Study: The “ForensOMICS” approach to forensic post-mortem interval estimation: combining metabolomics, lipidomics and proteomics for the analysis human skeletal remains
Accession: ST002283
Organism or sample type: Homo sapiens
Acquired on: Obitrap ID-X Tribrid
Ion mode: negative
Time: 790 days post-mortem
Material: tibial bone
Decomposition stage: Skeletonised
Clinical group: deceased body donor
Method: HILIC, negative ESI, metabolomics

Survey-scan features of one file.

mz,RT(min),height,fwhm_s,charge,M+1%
830.631,8.96,2.6e4,4,-,-
769.447,8.96,2.6e4,14,-,-
1078.619,8.96,2.4e4,3,-,-
1005.602,8.96,2.4e4,3,-,-
1123.603,8.97,1.1e5,5,1,46
1051.604,8.97,6.4e4,5,1,54
931.754,8.97,5.9e4,4,1,73
666.558,8.97,5.7e4,9,-,-
909.637,8.97,4.8e4,6,1,48
931.614,8.97,3.5e4,12,1,75
971.650,8.97,3.3e4,5,-,-
607.324,8.97,2.5e4,35,-,-
667.560,8.98,4.5e4,8,1,44
469.127,8.98,2.7e4,56,-,-
706.596,8.98,2.6e4,5,-,-
612.555,8.99,9.3e4,5,-,-
798.651,8.99,8.8e4,5,1,31
858.575,8.99,4.7e4,10,-,-
905.599,8.99,2.4e4,10,-,-
1185.572,8.99,2.3e4,4,-,-
870.664,9.00,6.5e4,4,1,42
765.622,9.00,3.4e4,5,1,54
771.630,9.02,9.9e4,6,1,59
1029.600,9.02,8.7e4,6,1,62
883.687,9.02,6.1e4,6,1,51
1025.589,9.02,5.4e4,5,1,47
640.542,9.02,5.2e4,5,-,-
1171.593,9.02,4.2e4,3,1,67
838.613,9.02,3.9e4,27,-,-
946.642,9.02,3.3e4,4,-,-
883.619,9.02,3.2e4,3,-,-
680.580,9.02,3.0e4,4,-,-
733.551,9.03,1.1e5,6,1,55
889.615,9.03,9.0e4,6,1,71
1103.605,9.03,6.7e4,6,1,49
957.601,9.03,6.6e4,5,1,63
1097.587,9.03,6.3e4,6,1,57
1165.575,9.03,4.8e4,5,1,68
861.751,9.04,2.8e4,6,-,-
1161.562,9.04,2.4e4,4,-,-
1093.576,9.05,3.3e4,5,-,-
859.577,9.06,2.7e4,17,-,-
684.611,9.07,7.9e4,5,1,46
732.589,9.07,4.3e4,5,-,-
799.604,9.07,3.1e4,5,-,-
747.604,9.08,3.0e4,6,1,47
742.618,9.09,8.4e4,5,-,-
513.429,9.09,2.8e4,4,-,-
771.669,9.10,6.4e4,5,1,51
529.460,9.12,9.5e4,6,1,33
412.121,9.14,5.7e4,25,-,-
992.721,9.14,4.1e4,5,1,71
512.876,9.14,3.2e4,4,-,-
785.648,9.14,4.5e4,5,1,66
797.397,9.14,4.2e4,33,-,-
655.505,9.14,3.2e4,4,-,-
489.285,9.14,2.4e4,15,-,-
798.508,9.14,2.4e4,23,-,-
730.327,9.14,2.4e4,13,-,-
440.284,9.15,3.0e4,13,-,-
848.809,9.17,2.6e4,8,-,-
922.656,9.18,1.2e5,5,1,58
686.583,9.18,5.7e4,5,-,-
944.622,9.18,3.2e4,16,-,-
709.539,9.18,3.2e4,3,-,-
1044.698,9.18,2.9e4,16,-,-
978.762,9.18,2.5e4,13,-,-
1036.747,9.19,9.0e4,6,1,58
696.612,9.19,8.0e4,6,1,52
990.644,9.19,3.8e4,6,-,-
625.260,9.19,2.7e4,20,-,-
1104.734,9.19,2.6e4,4,-,-
377.248,9.20,2.6e4,16,-,-
799.592,9.20,2.7e4,6,-,-
902.575,9.20,2.6e4,5,-,-
670.596,9.21,3.6e4,3,-,-
687.587,9.21,3.1e4,4,1,71
886.610,9.21,2.9e4,4,1,49
727.626,9.22,5.5e4,7,-,-
1072.708,9.22,3.4e4,5,-,-
928.676,9.22,3.3e4,7,-,-
842.564,9.22,3.1e4,8,-,-
921.597,9.22,2.7e4,11,-,-
1045.698,9.22,2.5e4,6,-,-
845.414,9.22,2.4e4,8,-,-
964.629,9.23,5.3e4,6,1,54
997.676,9.23,3.9e4,7,1,62
875.610,9.23,3.6e4,13,-,-
698.506,9.23,3.3e4,3,-,-
421.278,9.23,3.3e4,43,-,-
686.834,9.23,3.2e4,7,-,-
911.677,9.23,2.5e4,11,-,-
716.594,9.24,7.1e4,7,-,-
764.453,9.24,5.7e4,65,1,58
703.596,9.24,4.0e4,3,-,-
901.658,9.25,4.9e4,6,-,-
622.576,9.25,3.8e4,5,1,53
734.583,9.25,3.7e4,12,-,-
536.882,9.25,2.5e4,8,-,-
726.622,9.26,1.0e5,6,-,-
500.849,9.26,3.0e4,34,-,-
672.491,9.27,5.5e4,5,1,54
771.610,9.27,4.3e4,6,-,-
772.614,9.27,4.0e4,4,-,-
674.394,9.27,4.0e4,15,-,-
592.564,9.27,3.9e4,4,-,-
725.606,9.27,3.6e4,4,-,-
836.578,9.27,2.9e4,4,-,-
739.619,9.27,2.8e4,6,-,-
502.857,9.27,2.7e4,17,-,-
883.598,9.27,2.4e4,10,-,-
677.581,9.28,9.6e4,5,1,38
654.600,9.28,7.4e4,4,1,34
814.584,9.28,6.4e4,4,1,63
704.595,9.28,5.6e4,7,-,-
712.607,9.28,5.0e4,5,-,-
792.607,9.28,3.6e4,14,-,-
651.548,9.28,3.3e4,6,-,-
879.552,9.28,3.2e4,9,-,-
704.548,9.28,3.1e4,4,-,-
835.679,9.28,3.1e4,5,-,-
453.924,9.28,2.9e4,12,-,-
640.622,9.28,2.7e4,8,-,-
768.528,9.28,2.5e4,3,-,-
702.579,9.28,2.4e4,5,-,-
383.351,9.28,2.4e4,3,-,-
644.594,9.29,4.2e4,6,1,59
894.650,9.29,3.4e4,15,1,68
977.759,9.29,3.2e4,16,-,-
561.345,9.29,2.5e4,11,-,-
624.864,9.29,2.3e4,18,-,-
729.612,9.30,9.4e4,6,1,54
714.622,9.30,6.7e4,5,1,49
724.522,9.30,5.5e4,5,1,65
780.823,9.30,4.8e4,29,-,-
756.580,9.30,3.2e4,7,-,-
726.521,9.31,6.6e4,5,-,-
826.581,9.31,5.3e4,7,-,-
1180.789,9.31,4.1e4,5,-,-
784.610,9.31,3.4e4,6,1,54
877.701,9.31,3.2e4,5,-,-
748.560,9.31,3.1e4,4,-,-
824.542,9.31,2.7e4,20,-,-
820.559,9.32,4.0e4,4,-,-
446.261,9.33,2.7e4,23,-,-
794.549,9.33,2.6e4,17,-,-
705.598,9.33,2.6e4,8,-,-
975.628,9.34,5.1e4,6,1,66
618.578,9.34,3.5e4,4,-,-
1117.622,9.34,2.5e4,4,-,-
903.631,9.35,4.1e4,3,-,-
700.506,9.35,4.1e4,4,1,55
698.506,9.35,4.0e4,3,-,-
1034.733,9.35,3.0e4,3,-,-
730.563,9.35,2.9e4,8,-,-
971.619,9.35,2.8e4,2,-,-
364.876,9.35,2.4e4,18,-,-
981.646,9.36,1.0e5,6,1,65
703.596,9.36,7.2e4,5,-,-
1049.633,9.36,4.9e4,6,1,87
835.647,9.36,4.4e4,5,1,51
785.650,9.36,3.6e4,5,1,60
1043.615,9.36,3.4e4,5,-,-
859.671,9.36,3.2e4,2,-,-
749.566,9.37,2.5e4,8,-,-
717.616,9.38,3.3e4,5,-,-
910.680,9.38,3.2e4,18,-,-
727.642,9.39,1.2e5,5,1,62
798.637,9.39,5.3e4,6,1,63
942.577,9.39,3.9e4,5,1,65
601.376,9.39,2.6e4,32,-,-
802.589,9.40,1.1e5,5,1,48
713.413,9.40,5.3e4,41,-,-
890.690,9.40,4.4e4,5,1,60
870.578,9.40,4.2e4,6,-,-
881.662,9.40,3.3e4,5,-,-
556.877,9.40,3.0e4,31,-,-
724.870,9.40,2.8e4,32,-,-
879.552,9.40,2.7e4,6,-,-
710.362,9.40,2.4e4,3,-,-
708.524,9.40,2.3e4,16,-,-
783.643,9.40,1.0e5,4,1,50
693.537,9.40,9.2e4,79,1,34
948.594,9.40,7.1e4,4,1,75
1059.824,9.40,4.0e4,5,-,-
828.589,9.40,3.1e4,5,-,-
598.852,9.40,3.0e4,37,-,-
704.808,9.40,3.0e4,22,-,-
1010.563,9.40,3.0e4,5,-,-
488.890,9.40,2.5e4,9,-,-
757.544,9.40,2.5e4,3,-,-
757.618,9.41,3.6e4,5,-,-
1016.581,9.41,3.4e4,4,-,-
813.674,9.41,3.0e4,3,-,-
875.682,9.42,7.0e4,5,1,66
524.038,9.42,4.6e4,5,-,-
827.508,9.42,2.6e4,15,-,-
824.654,9.42,2.4e4,4,-,-
494.834,9.43,3.1e4,34,-,-
774.805,9.44,3.1e4,37,-,-
398.885,9.45,2.9e4,21,-,-
605.335,9.45,2.8e4,34,-,-
618.847,9.45,2.3e4,12,-,-
568.834,9.46,3.5e4,17,-,-
1044.753,9.46,3.4e4,2,-,-
572.429,9.46,2.7e4,7,-,-
776.811,9.47,3.5e4,29,-,-
844.413,9.48,3.8e4,13,-,-
658.577,9.48,3.3e4,5,-,-
881.661,9.48,2.8e4,4,-,-
798.507,9.48,2.8e4,4,-,-
654.590,9.48,2.5e4,4,-,-
854.826,9.48,2.4e4,18,-,-
874.695,9.49,1.1e5,4,1,49
883.598,9.49,2.5e4,8,-,-
740.637,9.50,4.1e4,4,-,-
562.821,9.50,3.7e4,22,-,-
751.499,9.50,3.6e4,17,-,-
770.794,9.50,3.4e4,33,-,-
580.863,9.50,3.0e4,9,-,-
809.624,9.50,2.4e4,4,-,-
708.525,9.50,2.4e4,6,-,-
1154.710,9.51,1.0e5,5,1,71
778.615,9.51,7.2e4,5,1,48
824.607,9.51,6.7e4,5,-,-
704.616,9.51,5.9e4,5,1,54
1076.694,9.51,5.3e4,4,1,60
728.622,9.51,4.6e4,5,-,-
702.807,9.51,4.2e4,34,-,-
972.729,9.51,4.0e4,5,1,91
1148.694,9.51,4.0e4,3,1,91
409.289,9.51,3.0e4,35,-,-
468.895,9.51,2.9e4,29,-,-
358.859,9.51,2.7e4,14,-,-
739.617,9.51,2.7e4,11,-,-
730.611,9.51,2.5e4,5,-,-
919.597,9.52,9.2e4,10,1,66
877.550,9.52,7.9e4,9,1,75
657.576,9.52,6.9e4,6,-,-
834.647,9.52,6.1e4,6,-,-
945.645,9.52,4.5e4,8,-,-
714.415,9.52,3.9e4,40,-,-
377.299,9.52,3.6e4,33,-,-
884.680,9.52,3.3e4,6,-,-
902.574,9.52,2.8e4,9,-,-
704.808,9.52,2.8e4,8,-,-
832.450,9.52,2.5e4,6,-,-
887.462,9.52,2.5e4,10,-,-
992.637,9.52,2.4e4,14,-,-
773.377,9.52,2.4e4,5,-,-
910.658,9.53,7.2e4,3,1,73
693.620,9.53,6.5e4,6,1,40
752.599,9.53,5.8e4,5,-,-
914.603,9.53,3.5e4,17,-,-
1045.700,9.53,2.9e4,27,-,-
747.428,9.53,2.6e4,24,-,-
534.282,9.53,2.6e4,9,-,-
708.611,9.54,1.3e5,5,-,-
798.591,9.54,1.2e5,6,1,38
637.586,9.54,8.4e4,5,1,57
627.558,9.54,4.7e4,5,-,-
698.584,9.55,1.1e5,4,-,-
714.841,9.55,3.0e4,34,-,-
725.602,9.55,2.6e4,2,-,-
564.818,9.55,2.5e4,31,-,-
847.686,9.56,3.2e4,5,1,85
776.600,9.56,2.5e4,4,-,-
746.589,9.57,1.3e5,5,1,58
439.282,9.57,1.0e5,52,-,-
840.563,9.57,8.5e4,107,-,-
824.542,9.57,3.1e4,9,-,-
1103.875,9.57,2.3e4,6,-,-
699.587,9.58,4.7e4,9,-,-
944.620,9.58,3.8e4,8,-,-
432.863,9.58,2.9e4,6,-,-
765.455,9.58,2.8e4,8,-,-
895.652,9.58,2.7e4,8,-,-
672.570,9.59,1.2e5,5,1,35
885.703,9.59,1.2e5,6,1,57
731.613,9.59,6.1e4,5,1,53
782.610,9.59,6.1e4,5,1,65
694.589,9.59,5.9e4,7,-,-
743.613,9.59,4.5e4,4,-,-
628.871,9.59,3.4e4,26,-,-
757.545,9.59,3.4e4,8,-,-
857.673,9.59,2.9e4,8,-,-
766.569,9.60,1.2e5,8,1,65
668.614,9.60,4.2e4,4,-,-
794.610,9.60,4.1e4,5,-,-
720.571,9.61,8.3e4,6,1,48
1193.606,9.63,6.5e4,6,-,-
1189.594,9.63,2.5e4,7,1,69
1131.636,9.64,8.6e4,6,1,50
973.663,9.64,5.8e4,10,-,-
1115.590,9.64,2.8e4,5,-,-
377.248,9.64,2.3e4,8,-,-
943.649,9.64,2.3e4,4,-,-
985.633,9.65,8.1e4,5,1,73
876.678,9.65,5.0e4,5,-,-
1121.607,9.65,3.3e4,6,1,76
852.604,9.65,2.6e4,17,-,-
944.662,9.65,2.5e4,4,-,-
872.679,9.66,1.0e5,5,1,55
1125.619,9.66,9.2e4,6,1,56
1053.619,9.66,6.0e4,5,1,50
1194.610,9.66,4.2e4,6,1,38
1047.602,9.66,3.8e4,6,-,-
1199.624,9.66,3.7e4,6,-,-
377.243,9.66,3.2e4,27,-,-
940.668,9.66,3.1e4,3,-,-
370.159,9.66,3.0e4,14,-,-
1007.617,9.66,2.7e4,5,-,-
704.618,9.67,5.0e4,7,1,59
872.731,9.67,3.6e4,4,1,62
717.610,9.67,3.2e4,3,-,-
862.650,9.67,3.0e4,6,-,-
1041.653,9.67,2.4e4,4,1,99
839.621,9.68,3.3e4,6,-,-
729.544,9.69,9.7e4,5,1,55
907.615,9.69,2.7e4,5,-,-
712.643,9.70,8.4e4,4,1,45
826.635,9.70,6.8e4,4,1,45
1020.751,9.70,4.3e4,5,1,52
599.327,9.70,2.6e4,16,-,-
488.322,9.70,2.5e4,22,-,-
775.638,9.71,3.1e4,4,1,58
808.623,9.72,7.8e4,22,-,-
827.508,9.72,3.0e4,8,-,-
962.631,9.72,2.8e4,10,-,-
903.598,9.73,2.7e4,12,-,-
757.544,9.74,2.8e4,11,-,-
869.630,9.75,7.8e4,10,-,-
841.564,9.75,6.6e4,32,-,-
683.504,9.75,5.0e4,26,-,-
772.374,9.75,3.2e4,10,-,-
886.460,9.75,3.1e4,8,-,-
809.624,9.75,3.0e4,14,-,-
512.875,9.75,2.6e4,10,-,-
612.298,9.75,2.3e4,4,-,-
989.790,9.76,2.5e4,19,-,-
830.535,9.77,5.0e4,13,-,-
772.794,9.77,2.9e4,8,-,-
782.569,9.77,2.5e4,7,-,-
651.870,9.77,2.4e4,7,-,-
867.631,9.78,1.2e5,10,1,78
681.505,9.78,9.6e4,46,-,-
919.597,9.78,8.0e4,15,-,-
877.551,9.78,7.6e4,15,-,-
822.610,9.78,6.9e4,11,-,-
895.652,9.78,3.5e4,9,1,46
568.834,9.78,3.3e4,14,-,-
977.757,9.78,3.2e4,11,-,-
980.675,9.78,2.5e4,11,-,-
368.245,9.79,1.2e5,111,-,-
759.521,9.79,1.0e5,87,1,56
754.654,9.79,5.8e4,6,1,46
921.595,9.79,3.9e4,15,1,34
1032.752,9.79,3.5e4,3,1,71
724.643,9.79,3.3e4,6,-,-
946.650,9.79,3.1e4,12,-,-
824.617,9.79,2.6e4,13,-,-
698.793,9.79,2.6e4,10,-,-
700.794,9.79,2.5e4,8,-,-
744.625,9.80,4.6e4,5,-,-
386.860,9.80,2.7e4,9,-,-
910.680,9.81,4.1e4,16,1,90
1102.876,9.81,3.8e4,18,-,-
914.645,9.81,3.5e4,4,-,-
992.655,9.81,5.4e4,4,-,-
930.612,9.81,5.0e4,23,-,-
608.319,9.81,2.7e4,24,-,-
654.602,9.82,7.3e4,5,1,37
644.574,9.82,3.8e4,4,-,-
1060.648,9.82,3.5e4,4,-,-
364.876,9.82,2.6e4,23,-,-
690.601,9.84,1.0e5,5,1,55
688.599,9.84,6.9e4,5,1,43
844.629,9.84,6.6e4,13,1,56
941.690,9.84,3.5e4,12,-,-
566.901,9.84,2.9e4,21,-,-
370.159,9.84,2.8e4,24,-,-
662.823,9.84,2.6e4,8,-,-
705.594,9.84,1.0e5,3,1,50
818.562,9.84,6.7e4,5,-,-
810.601,9.84,6.6e4,3,-,-
800.642,9.84,5.7e4,8,1,50
736.642,9.84,5.4e4,4,1,42
940.793,9.84,4.1e4,6,1,65
777.588,9.84,4.0e4,10,-,-
789.695,9.84,3.7e4,7,-,-
763.680,9.84,3.2e4,4,-,-
879.553,9.84,3.0e4,11,-,-
758.462,9.84,2.5e4,30,-,-
727.541,9.85,1.0e5,4,-,-
804.599,9.85,8.0e4,5,-,-
998.683,9.85,2.6e4,4,-,-
463.894,9.85,2.3e4,11,-,-
692.851,9.86,5.9e4,7,-,-
744.582,9.86,5.3e4,3,-,-
820.563,9.86,4.2e4,3,-,-
